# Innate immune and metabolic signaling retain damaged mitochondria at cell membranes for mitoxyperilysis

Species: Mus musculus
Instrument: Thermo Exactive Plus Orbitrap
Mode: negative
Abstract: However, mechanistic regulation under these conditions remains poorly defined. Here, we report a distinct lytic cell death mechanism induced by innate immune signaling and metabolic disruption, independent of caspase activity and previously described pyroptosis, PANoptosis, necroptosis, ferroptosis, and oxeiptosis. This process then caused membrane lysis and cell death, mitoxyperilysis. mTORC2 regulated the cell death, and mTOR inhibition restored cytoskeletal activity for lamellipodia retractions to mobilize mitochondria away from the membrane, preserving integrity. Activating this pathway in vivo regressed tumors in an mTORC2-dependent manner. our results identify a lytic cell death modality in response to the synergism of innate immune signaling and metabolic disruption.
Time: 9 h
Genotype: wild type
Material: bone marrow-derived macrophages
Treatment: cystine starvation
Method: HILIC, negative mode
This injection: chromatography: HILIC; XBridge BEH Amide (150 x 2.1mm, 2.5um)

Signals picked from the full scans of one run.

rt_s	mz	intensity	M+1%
1169	386.0210	9.1e4	-
1169	261.9788	7.1e4	-
1169	612.0120	6.9e4	-
1169	342.9133	6.6e4	-
1169	149.0610	6.2e4	-
1169	592.9865	5.4e4	-
1171	385.9377	1.8e5	-
1171	383.9585	1.7e5	-
1171	465.9614	1.2e5	-
1171	341.9738	1.0e5	-
1171	510.9825	8.0e4	-
1171	402.0108	7.6e4	-
1171	140.9938	7.1e4	-
1171	141.0461	6.1e4	-
1171	793.9777	5.0e4	-
1174	160.9622	1.5e5	-
1174	146.0248	6.8e4	-
1174	215.0515	6.5e4	-
1174	140.9838	5.8e4	-
1174	467.9585	5.0e4	-
1176	759.0975	1.2e6	-
1176	327.5523	1.2e6	-
1176	333.5303	9.5e5	-
1176	326.0427	7.1e5	-
1176	317.0574	6.6e5	-
1176	841.1011	5.7e5	-
1176	328.0484	5.4e5	-
1176	304.0609	4.4e5	-
1176	272.0886	4.2e5	-
1176	328.0584	3.5e5	-
1176	266.0879	3.3e5	-
1176	335.0244	2.7e5	-
1176	711.0308	2.4e5	-
1176	259.1408	2.2e5	-
1176	361.9960	2.0e5	-
1176	350.0402	1.8e5	-
1176	620.4956	1.8e5	-
1176	285.1315	1.7e5	-
1176	140.9999	1.6e5	-
1176	396.0116	1.3e5	-
1176	713.0260	1.2e5	-
1176	303.0126	1.1e5	-
1176	363.9919	9.2e4	-
1176	348.0914	9.1e4	-
1176	233.9785	8.2e4	-
1176	303.9346	7.3e4	-
1176	170.0435	5.7e4	-
1176	232.0102	5.0e4	-
1176	416.0222	5.0e4	-
1176	410.0071	4.8e4	-
1176	140.9859	4.5e4	-
1178	345.0170	1.2e6	-
1178	689.0491	7.7e5	20
1178	355.0104	5.9e5	-
1178	667.0655	5.0e5	22
1178	342.1396	4.7e5	12
1178	391.1470	4.5e5	-
1178	356.0081	2.3e5	-
1178	345.5189	1.9e5	-
1178	301.9554	1.9e5	-
1178	346.0154	1.8e5	-
1178	853.0566	1.8e5	-
1178	771.0530	1.7e5	-
1178	140.9731	1.7e5	-
1178	424.1428	1.5e5	-
1178	128.0353	1.4e5	-
1178	620.6968	1.2e5	-
1178	355.5122	1.1e5	-
1178	733.0126	1.1e5	-
1178	199.9676	8.8e4	-
1178	463.9986	8.2e4	-
1178	385.0162	7.7e4	-
1178	428.9796	7.5e4	-
1178	156.9123	6.9e4	-
1178	340.0504	6.2e4	-
1181	485.6674	6.7e5	-
1181	506.1451	1.3e5	-
1181	406.9977	6.3e4	-
1181	216.9285	5.2e4	-
1181	322.0446	5.2e4	-
1181	185.1547	4.8e4	-
1183	259.9703	2.0e5	-
1183	359.1248	7.8e4	-
1183	878.7058	7.1e4	-
1183	211.0014	5.0e4	-
1186	356.1551	5.1e5	-
1186	849.0628	4.3e5	85
1186	197.9704	2.8e5	-
1186	757.1619	2.0e5	-
1186	154.9283	1.8e5	-
1186	438.1581	1.5e5	-
1186	863.7169	1.3e5	179
1186	520.1609	1.2e5	-
1186	338.9371	1.0e5	-
1186	410.9874	8.0e4	-
1186	328.9424	7.7e4	-
1186	144.0246	7.2e4	-
1186	279.9734	7.0e4	-
1186	103.9567	5.6e4	-
1186	422.9375	5.0e4	-
